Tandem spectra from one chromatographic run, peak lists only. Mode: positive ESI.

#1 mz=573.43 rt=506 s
m/e  Relative
81.070  1
93.070  1
95.086  1
109.101  1
573.432  100

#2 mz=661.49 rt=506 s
m/e  Relative
81.070  1
89.060  1
93.070  1
95.086  1
107.086  1
121.101  1
403.174  2
404.178  2
405.180  1
661.485  100

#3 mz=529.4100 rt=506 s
m/e  Relative
81.071  1
95.086  1
529.406  100

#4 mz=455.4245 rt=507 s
m/e  Relative
57.071  80
69.071  49
71.086  34
81.070  55
83.086  41
85.102  62
93.070  27
95.086  91
97.101  23
105.070  21
107.086  88
109.101  78
111.117  33
119.086  51
121.101  82
123.081  24
123.117  54
133.101  79
135.117  100
147.117  47
149.133  34
159.117  40
161.133  59
163.148  21
173.132  67
175.148  66
187.148  25
189.164  22
201.163  25
215.179  22
217.158  22
229.195  71
241.196  31
255.211  22
315.304  36
437.416  33

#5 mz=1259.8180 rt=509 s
m/e  Relative
163.037  2
245.115  4
261.110  3
327.157  3
355.152  7
357.168  7
367.152  22
368.156  3
385.163  100
386.166  10

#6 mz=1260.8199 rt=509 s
m/e  Relative
133.026  2
163.036  3
185.094  2
245.115  5
261.110  3
268.146  2
327.157  3
355.152  7
357.167  8
367.152  23
368.155  6
385.162  100
386.166  27
387.169  2

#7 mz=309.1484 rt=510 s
m/e  Relative
69.034  3
69.070  4
175.075  4
183.117  3
193.101  6
197.096  5
207.117  4
209.096  4
211.112  8
212.083  3
220.125  5
221.096  9
221.132  4
225.091  9
233.096  4
235.112  5
235.148  14
237.127  4
239.106  13
239.142  5
248.119  8
249.090  4
249.127  4
251.107  4
253.160  6
254.093  3
263.143  20
265.122  4
266.130  7
267.106  5
267.136  7
276.115  9
281.153  31
291.137  12
294.126  7
309.148  100

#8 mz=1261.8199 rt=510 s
m/e  Relative
133.026  3
163.036  3
185.094  3
245.114  5
261.109  3
268.145  3
269.151  2
327.156  4
355.151  8
356.155  4
357.167  8
358.170  5
367.151  24
368.155  13
369.157  2
385.162  100
386.165  55
387.169  12

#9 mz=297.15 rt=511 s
m/e  Relative
57.070  2
69.070  4
81.070  4
83.086  2
107.085  4
109.101  3
121.101  3
133.101  2
137.060  3
145.101  4
151.075  23
181.101  3
195.081  3
209.096  9
213.091  3
214.098  2
223.076  3
223.148  5
227.106  4
236.119  3
237.091  6
237.127  2
239.107  3
241.086  9
242.092  2
251.143  7
252.149  3
254.130  5
255.103  4
255.137  2
268.144  2
269.153  100
270.157  14
279.138  10
282.124  7
297.148  38

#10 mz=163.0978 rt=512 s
m/e  Relative
54.035  90
55.038  2
56.050  2
68.050  4
80.037  2
81.045  68
82.048  2
82.053  5
83.061  2
93.070  2
95.061  13
97.076  4
98.072  3
107.061  3
107.086  6
110.071  4
113.964  6
120.056  4
121.064  8
121.076  5
122.071  100
123.079  7
135.080  2
136.087  42
137.091  3
140.082  6
146.071  4
163.098  97

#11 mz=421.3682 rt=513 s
m/e  Relative
55.055  16
57.071  39
69.070  52
71.086  31
81.070  39
83.086  42
85.102  18
89.060  18
93.070  7
95.086  43
97.102  29
107.086  9
109.101  26
111.117  15
121.101  9
123.081  18
123.117  16
125.060  8
137.060  9
137.133  9
139.075  100
141.054  21
149.096  11
151.076  15
153.091  15
161.132  8
165.091  9
167.107  10
179.107  13
181.123  20
193.123  15
195.138  28
207.138  26
209.153  8
221.153  8
403.357  32

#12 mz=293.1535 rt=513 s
m/e  Relative
69.070  10
165.070  21
167.085  15
169.101  16
170.109  23
179.086  14
180.093  39
181.101  24
193.101  23
194.109  18
195.117  100
196.121  12
205.101  11
207.117  27
208.088  16
208.124  13
209.096  36
209.132  15
210.102  10
217.101  11
221.097  9
221.132  15
222.105  12
222.140  25
223.112  86
224.116  13
232.125  19
235.112  80
236.118  22
237.163  27
247.148  43
249.127  23
250.135  59
265.159  60
275.143  29
293.153  46

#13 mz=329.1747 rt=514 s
m/e  Relative
69.034  13
69.070  11
81.070  12
93.070  15
95.086  17
105.070  35
107.086  20
109.066  9
109.101  6
119.086  14
121.101  11
131.086  5
133.101  100
135.117  14
145.101  15
147.117  12
157.102  6
159.117  12
161.132  12
171.117  14
173.132  5
181.101  11
189.127  6
195.117  20
207.117  11
213.127  11
223.112  22
237.164  10
241.122  5
247.148  5
250.135  5
253.158  6
265.158  23
283.169  16
293.153  10
311.163  11

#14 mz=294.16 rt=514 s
m/e  Relative
69.034  16
69.070  19
165.070  28
167.086  18
169.101  25
170.109  23
179.085  19
180.093  41
181.100  30
183.117  17
193.101  29
194.109  21
195.117  100
196.120  29
207.117  41
208.122  16
209.096  49
209.131  19
210.102  21
211.112  16
222.139  24
223.112  84
224.116  32
225.127  20
235.111  76
236.116  36
237.127  17
237.163  23
247.148  36
249.127  24
250.135  55
251.139  21
265.158  50
266.162  19
275.143  21
294.157  18

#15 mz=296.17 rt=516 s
m/e  Relative
69.071  39
143.086  40
145.101  33
155.086  53
157.101  34
169.101  50
181.101  45
183.117  69
185.132  42
193.101  43
195.117  35
197.096  63
197.133  73
207.117  77
209.096  63
209.132  34
210.103  70
211.112  88
223.112  40
224.119  38
225.092  34
225.127  100
226.131  34
234.140  33
235.112  33
237.127  44
239.107  33
239.180  43
247.112  56
249.164  37
252.151  40
253.122  34
262.135  43
267.174  65
277.159  62
296.173  52

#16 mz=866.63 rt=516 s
m/e  Relative
865.622  100
866.626  97

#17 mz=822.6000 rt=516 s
m/e  Relative
96.767  1
822.599  100

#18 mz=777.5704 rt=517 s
m/e  Relative
81.070  1
95.086  1
151.076  1
777.569  100

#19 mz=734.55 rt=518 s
m/e  Relative
733.543  100
734.547  80

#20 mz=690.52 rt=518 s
m/e  Relative
217.120  1
690.521  100

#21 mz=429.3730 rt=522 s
m/e  Relative
57.071  53
67.055  14
69.070  60
71.086  51
81.070  100
83.086  40
85.102  33
93.070  21
95.086  99
97.101  31
105.070  15
107.086  35
109.101  56
111.117  17
119.086  15
121.101  32
123.117  35
133.101  17
135.117  37
145.101  29
147.117  27
149.096  17
149.133  20
157.101  28
159.117  34
163.112  22
163.148  17
165.091  68
173.133  25
175.112  55
177.091  15
189.128  15
311.294  54
393.350  25
411.362  51
429.373  74

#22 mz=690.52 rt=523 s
m/e  Relative
285.184  1
690.520  100

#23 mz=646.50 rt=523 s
m/e  Relative
81.070  2
89.060  1
93.070  1
95.086  1
646.494  100

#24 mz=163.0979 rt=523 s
m/e  Relative
54.035  87
55.038  2
56.050  3
68.050  4
80.037  3
81.045  72
82.048  3
82.053  4
83.061  2
93.070  2
95.061  13
97.076  5
98.072  2
107.061  2
107.086  3
108.056  3
110.072  3
113.964  10
120.056  5
121.064  8
121.076  6
122.071  96
123.067  2
123.079  7
123.092  2
136.087  46
140.082  6
146.071  5
163.098  100

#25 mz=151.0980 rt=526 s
m/e  Relative
56.050  3
58.066  2
64.045  5
67.030  9
68.033  3
68.050  14
69.045  11
70.066  4
81.045  3
82.066  6
83.061  11
84.056  7
85.077  3
93.045  3
93.070  3
94.066  3
95.061  5
95.086  3
97.076  5
107.061  4
108.056  2
109.064  2
109.077  18
110.072  48
110.084  7
111.056  2
111.080  62
112.083  3
122.072  6
123.082  4
123.091  3
124.087  17
133.076  2
134.071  12
135.092  5
151.098  100

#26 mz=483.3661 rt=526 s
m/e  Relative
57.071  2
65.922  1
65.927  1
65.930  1
67.055  1
69.071  1
71.086  3
79.055  1
81.071  2
85.102  2
89.060  14
93.071  1
95.086  1
107.086  1
109.102  1
119.085  1
123.117  1
133.086  5
135.117  1
145.102  1
147.117  1
159.117  1
161.133  1
189.164  1
483.366  100

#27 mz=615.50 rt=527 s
m/e  Relative
55.055  25
57.071  31
67.055  51
69.071  46
71.086  21
79.055  25
81.070  84
83.086  34
89.060  100
91.055  16
93.070  55
95.086  81
97.102  21
105.070  31
107.086  56
109.101  47
119.086  49
121.101  55
123.117  25
131.086  27
133.086  30
133.101  34
135.117  39
145.102  35
147.117  27
149.132  27
159.117  26
161.133  26
163.148  19
171.117  18
173.132  21
175.148  31
185.133  14
187.148  22
189.164  14
215.180  15

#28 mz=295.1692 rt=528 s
m/e  Relative
69.034  23
79.055  27
107.086  23
143.086  33
145.101  27
155.086  27
157.101  29
169.101  35
171.117  31
173.096  30
181.101  27
183.117  43
185.132  38
188.119  66
193.101  32
195.117  24
197.096  42
197.132  57
207.117  60
209.096  30
210.103  35
211.111  60
223.112  26
225.128  66
234.140  25
235.111  23
237.127  28
239.106  32
239.179  29
247.112  27
249.163  32
252.150  32
262.135  39
267.174  60
277.159  52
295.169  100

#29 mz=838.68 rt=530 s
m/e  Relative
81.071  1
85.077  1
95.086  1
101.072  1
107.086  1
121.102  1
553.409  3
554.407  2
838.685  100

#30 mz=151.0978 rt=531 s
m/e  Relative
56.050  4
58.066  2
59.061  2
67.030  7
68.033  2
68.050  14
69.045  16
70.066  4
81.045  3
81.070  2
82.066  5
83.061  11
84.056  6
85.077  2
93.045  3
93.070  3
94.066  3
95.061  5
95.086  4
97.076  6
107.061  4
108.056  3
109.065  3
109.076  18
110.072  55
111.056  2
111.079  71
112.083  3
122.071  6
123.081  2
123.092  4
124.087  18
133.076  2
134.071  15
135.091  6
151.098  100

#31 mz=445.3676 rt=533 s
m/e  Relative
55.055  21
57.071  54
67.055  10
69.070  70
71.086  35
79.055  7
81.070  47
83.049  6
83.086  55
85.102  17
93.070  23
95.086  45
97.101  39
107.086  24
109.101  29
111.081  14
111.117  23
121.101  18
123.080  6
123.117  16
125.096  5
135.117  20
137.060  10
139.075  100
149.132  20
151.075  16
163.148  15
165.055  25
165.091  24
177.091  10
179.070  7
189.127  6
193.086  7
203.106  7
307.298  9
417.372  7

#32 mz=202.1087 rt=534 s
m/e  Relative
68.050  3
79.030  6
93.045  5
95.061  3
95.086  2
105.070  2
119.060  3
120.056  16
121.064  5
134.071  5
145.101  4
147.117  3
159.117  3
161.082  100
162.088  7
175.098  5
179.092  6
202.109  19

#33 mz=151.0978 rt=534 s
m/e  Relative
56.050  4
58.066  3
59.061  3
67.030  7
68.033  3
68.050  13
69.045  11
70.066  4
81.045  3
81.071  2
82.066  7
83.061  10
84.056  7
85.076  2
93.045  4
93.070  3
94.066  3
95.061  4
95.086  3
97.076  6
107.061  4
108.056  2
109.076  18
110.072  53
110.083  7
111.056  2
111.079  65
112.083  2
122.072  5
123.081  2
123.092  4
124.087  20
133.076  2
134.071  12
135.092  7
151.098  100

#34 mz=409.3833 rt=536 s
m/e  Relative
55.055  21
57.071  23
67.055  10
69.070  63
81.070  87
83.086  29
89.060  8
93.070  16
95.086  100
97.101  14
105.070  15
107.086  48
109.101  74
119.086  30
121.101  53
123.117  42
133.101  34
135.117  39
137.132  21
145.101  9
147.117  27
149.133  26
159.117  27
161.132  31
163.148  21
173.132  20
175.148  20
177.164  15
187.148  15
189.164  10
191.180  8
199.112  16
201.163  7
203.181  12
215.179  9
229.195  9

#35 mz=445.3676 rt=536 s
m/e  Relative
55.055  24
57.071  58
67.055  12
69.070  80
71.086  42
79.055  10
81.070  57
83.050  4
83.086  64
85.102  25
93.070  25
95.086  61
97.102  46
107.086  31
109.101  31
111.081  17
111.117  37
121.101  18
123.081  9
123.117  20
135.080  4
135.117  16
137.060  19
137.132  8
139.075  100
149.096  5
149.132  21
151.075  23
163.148  19
165.055  26
165.091  32
177.091  12
203.106  11
307.300  9
417.371  4
445.367  9

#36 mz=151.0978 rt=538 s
m/e  Relative
56.050  4
58.066  3
59.061  2
67.030  7
68.033  3
68.050  13
69.045  12
70.066  3
81.045  3
81.071  2
82.066  6
83.061  11
84.056  7
85.077  2
93.045  3
93.070  3
94.066  4
95.061  4
95.086  2
97.076  5
107.061  3
108.056  2
109.076  17
110.072  51
110.083  8
111.056  2
111.079  68
112.082  3
122.071  6
123.080  2
123.092  4
124.087  17
133.075  2
134.071  12
135.092  5
151.098  100

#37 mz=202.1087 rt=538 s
m/e  Relative
68.050  3
79.030  5
81.070  2
93.045  6
95.061  3
95.086  2
119.061  3
120.056  18
121.064  5
134.071  5
145.101  4
147.117  2
159.117  3
161.082  100
162.088  6
175.098  5
179.093  6
202.109  18

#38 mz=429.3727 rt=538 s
m/e  Relative
57.071  17
69.070  4
71.086  14
81.070  4
83.086  3
85.102  8
95.086  5
97.102  2
109.101  3
137.096  2
149.096  11
163.112  11
164.083  2
165.091  100
166.094  6
175.112  3
177.091  12
177.126  2
187.112  3
191.107  17
205.122  11
219.137  3

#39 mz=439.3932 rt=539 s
m/e  Relative
57.071  26
67.055  11
69.070  44
71.086  15
81.070  36
83.086  27
93.070  31
95.086  66
97.101  17
107.086  54
109.101  50
119.086  30
121.101  65
123.117  43
133.101  27
135.117  100
137.132  18
145.101  15
147.117  31
149.132  27
159.117  33
161.132  34
171.117  12
173.132  52
175.148  31
185.132  11
187.148  22
189.164  12
201.163  13
215.179  26
227.178  10
229.195  14
241.195  32
285.259  14
299.273  22
421.382  24

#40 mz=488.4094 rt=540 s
m/e  Relative
57.071  15
60.045  4
69.070  3
71.086  12
81.070  4
83.086  3
85.102  6
95.086  3
97.101  2
149.096  8
165.091  100
166.094  7
177.091  14
179.106  3
191.106  6
205.122  5
268.299  2
282.315  2
470.399  2

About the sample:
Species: Euphorbiaceae
Mass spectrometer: Q-Exactive Plus
Preparation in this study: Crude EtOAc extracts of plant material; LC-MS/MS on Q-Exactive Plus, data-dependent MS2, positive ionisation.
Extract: ethyl acetate
Setting: New Caledonia
Material: plant crude extract
Method: Q-Exactive Plus, ddMS2, positive mode
Project: New Caledonian Euphorbiaceae part2
